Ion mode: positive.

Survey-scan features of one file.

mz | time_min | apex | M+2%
848.546 | 16.95 | 2.1e2 | -
772.465 | 16.95 | 1.8e2 | -
791.516 | 16.95 | 1.7e2 | -
692.392 | 16.95 | 1.6e2 | -
732.426 | 16.95 | 1.6e2 | -
815.489 | 16.95 | 1.6e2 | -
831.535 | 16.95 | 1.5e2 | -
785.430 | 16.96 | 2.6e2 | 37
800.446 | 16.96 | 2.0e2 | -
1084.788 | 16.97 | 2.5e2 | -
566.535 | 16.98 | 2.1e2 | -
620.584 | 16.98 | 2.0e2 | -
707.157 | 16.98 | 1.7e2 | -
718.196 | 16.98 | 1.5e2 | -
702.183 | 16.99 | 1.3e3 | 54
716.200 | 16.99 | 2.8e2 | -
339.328 | 17.00 | 1.8e3 | -
338.617 | 17.00 | 2.3e2 | -
563.474 | 17.00 | 2.0e2 | -
675.646 | 17.01 | 2.2e3 | 15
338.863 | 17.01 | 7.2e2 | -
228.190 | 17.01 | 3.7e2 | -
338.304 | 17.01 | 2.5e3 | -
340.350 | 17.01 | 3.0e2 | -
321.306 | 17.01 | 2.8e2 | -
312.317 | 17.02 | 1.6e2 | -
574.510 | 17.02 | 1.4e2 | -
954.569 | 17.04 | 2.9e2 | 21
536.491 | 17.04 | 2.3e2 | -
582.566 | 17.04 | 1.9e2 | -
558.465 | 17.04 | 1.5e2 | -
603.513 | 17.04 | 1.5e2 | -
612.500 | 17.04 | 1.5e2 | -
577.519 | 17.04 | 1.4e2 | -
572.438 | 17.05 | 2.4e2 | -
959.525 | 17.05 | 1.9e2 | 24
636.595 | 17.05 | 1.8e2 | -
582.560 | 17.05 | 1.7e2 | -
660.600 | 17.05 | 1.6e2 | -
605.533 | 17.05 | 1.5e2 | -
702.517 | 17.05 | 1.4e2 | -
564.519 | 17.06 | 2.9e2 | -
570.446 | 17.06 | 2.4e2 | -
552.522 | 17.06 | 2.3e2 | -
562.505 | 17.06 | 2.3e2 | -
588.519 | 17.06 | 1.8e2 | -
391.278 | 17.06 | 1.8e2 | -
554.531 | 17.06 | 1.7e2 | -
520.461 | 17.06 | 1.7e2 | -
607.561 | 17.06 | 1.7e2 | -
662.623 | 17.06 | 1.5e2 | -
532.462 | 17.06 | 1.4e2 | -
550.505 | 17.06 | 2.6e2 | -
616.549 | 17.06 | 1.8e2 | -
506.441 | 17.06 | 1.6e2 | -
612.505 | 17.06 | 1.5e2 | -
614.486 | 17.07 | 2.8e2 | -
538.503 | 17.07 | 2.4e2 | -
600.486 | 17.07 | 1.9e2 | -
758.188 | 17.07 | 1.7e2 | -
568.552 | 17.07 | 1.7e2 | -
542.419 | 17.07 | 1.6e2 | -
591.528 | 17.07 | 1.5e2 | -
604.550 | 17.08 | 2.3e2 | -
528.397 | 17.09 | 2.7e2 | -
524.488 | 17.09 | 2.1e2 | -
529.405 | 17.09 | 1.8e2 | -
648.600 | 17.09 | 1.7e2 | -
584.462 | 17.09 | 1.5e2 | -
670.565 | 17.09 | 1.5e2 | -
484.368 | 17.10 | 3.1e2 | -
454.371 | 17.10 | 2.2e2 | -
468.390 | 17.10 | 2.0e2 | -
526.513 | 17.10 | 1.6e2 | -
579.534 | 17.10 | 1.5e2 | -
438.369 | 17.10 | 1.5e2 | -
494.445 | 17.11 | 1.7e2 | -
540.522 | 17.11 | 1.4e2 | -
537.490 | 17.11 | 1.4e2 | -
580.550 | 17.11 | 2.3e2 | -
526.412 | 17.11 | 2.1e2 | -
496.455 | 17.11 | 1.8e2 | -
551.495 | 17.11 | 1.6e2 | -
628.524 | 17.11 | 1.6e2 | -
658.490 | 17.11 | 1.5e2 | -
644.574 | 17.11 | 1.4e2 | -
586.475 | 17.12 | 1.9e2 | -
628.531 | 17.12 | 1.8e2 | -
574.492 | 17.12 | 1.7e2 | -
440.346 | 17.13 | 2.7e2 | -
552.515 | 17.13 | 2.6e2 | -
608.579 | 17.13 | 2.5e2 | -
570.447 | 17.13 | 2.3e2 | -
602.526 | 17.13 | 1.8e2 | -
532.455 | 17.14 | 1.5e2 | -
603.516 | 17.14 | 1.5e2 | -
642.551 | 17.14 | 1.4e2 | -
524.486 | 17.15 | 2.4e2 | -
588.513 | 17.15 | 2.0e2 | -
605.539 | 17.15 | 1.6e2 | -
